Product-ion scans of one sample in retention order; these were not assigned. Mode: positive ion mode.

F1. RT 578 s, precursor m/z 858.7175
184.0726 49
467.4085 67
491.4092 72
573.4843 20
575.5020 566
579.5369 35
585.4482 41
763.5038 26
764.5881 24
764.6754 227
769.6288 999
823.6759 28
841.6885 88
858.7200 819

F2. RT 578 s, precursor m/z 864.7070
184.0742 20
311.2602 15
517.4236 23
543.4396 76
551.5049 18
565.4282 15
565.4824 14
567.4389 22
573.4815 23
575.5014 323
577.5227 48
585.4540 28
591.4972 61
597.4850 23
599.5018 51
601.5092 13
623.5038 28
625.5200 16
764.6697 33
769.6325 138
823.6736 35
841.6894 49
847.6799 57
847.7399 18
858.5373 22
858.6082 69
858.7223 450
864.6979 999

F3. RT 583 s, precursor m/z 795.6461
184.0728 215
762.5969 157
786.5989 999
795.6466 563

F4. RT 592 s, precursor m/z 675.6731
149.0227 999
167.0329 70
209.0787 25
279.1559 38
338.3430 96
360.3505 23
391.2861 139
616.1763 64
640.6306 99
658.6469 331
675.6689 69

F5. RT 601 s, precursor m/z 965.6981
88.1126 21
203.1795 25
263.2352 26
269.2234 34
287.2356 36
337.2716 124
597.4903 21
599.5015 999
601.5161 22
623.5007 487
903.7401 129
920.7659 345
965.6974 290

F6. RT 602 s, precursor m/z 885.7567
59.0626 155
587.5413 11
599.4948 18
599.5179 21
605.4990 58
677.6215 8
885.7585 999

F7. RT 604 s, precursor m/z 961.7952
59.0628 60
599.5025 26
626.5200 35
627.5204 35
901.7333 25
903.7449 21
931.7672 47
940.8173 100
948.7958 999
961.7964 897

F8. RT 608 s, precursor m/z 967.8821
88.1134 337
89.1164 35
924.7972 59
937.7964 999

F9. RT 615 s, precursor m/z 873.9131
239.2374 21
245.2265 26
261.2217 22
263.2374 81
264.2411 34
313.2741 39
337.2739 32
573.4869 191
574.4907 298
575.5001 901
576.5037 999
577.5158 73
578.0743 23
578.5199 87
599.5009 635
600.5043 824
601.5188 172
602.5200 283
838.7355 91
855.7407 25
856.7431 748
870.9729 64

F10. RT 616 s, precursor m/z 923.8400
203.1794 42
269.2268 43
287.2376 65
288.2409 30
313.2544 57
314.2571 29
337.2745 64
338.2773 29
339.2901 67
340.2934 33
575.5046 534
576.5081 772
599.5049 25
600.5070 38
601.5202 659
602.5239 999
604.5377 31
623.5040 179
624.5083 319
625.5202 182
626.5234 335
649.5184 72
650.5239 154
651.5361 28
652.5396 57
888.7510 45
906.7645 536
920.8297 60

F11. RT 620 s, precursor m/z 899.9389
263.2374 49
264.2408 22
265.2529 22
337.2747 29
339.2901 35
340.2934 20
575.5033 71
576.5072 133
598.4882 22
599.5027 546
600.5055 867
601.5172 754
602.5202 999
603.5361 102
604.5364 166
625.5182 42
626.5229 104
628.5377 34
864.7514 96
882.7604 884
896.9044 61

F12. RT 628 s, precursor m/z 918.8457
611.8804 86
612.8872 153
613.8914 999
614.8954 726
615.9016 56
916.3422 44
918.8522 40

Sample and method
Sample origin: Mus musculus
Preparation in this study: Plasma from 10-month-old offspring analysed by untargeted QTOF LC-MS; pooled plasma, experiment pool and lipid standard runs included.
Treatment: maternal control diet plus BPA
Material: plasma
Time: 10 months
Dataset: Metabolomics Workbench ST000670 - GNPS - Exposure to high fat diets and bisphenol
MassIVE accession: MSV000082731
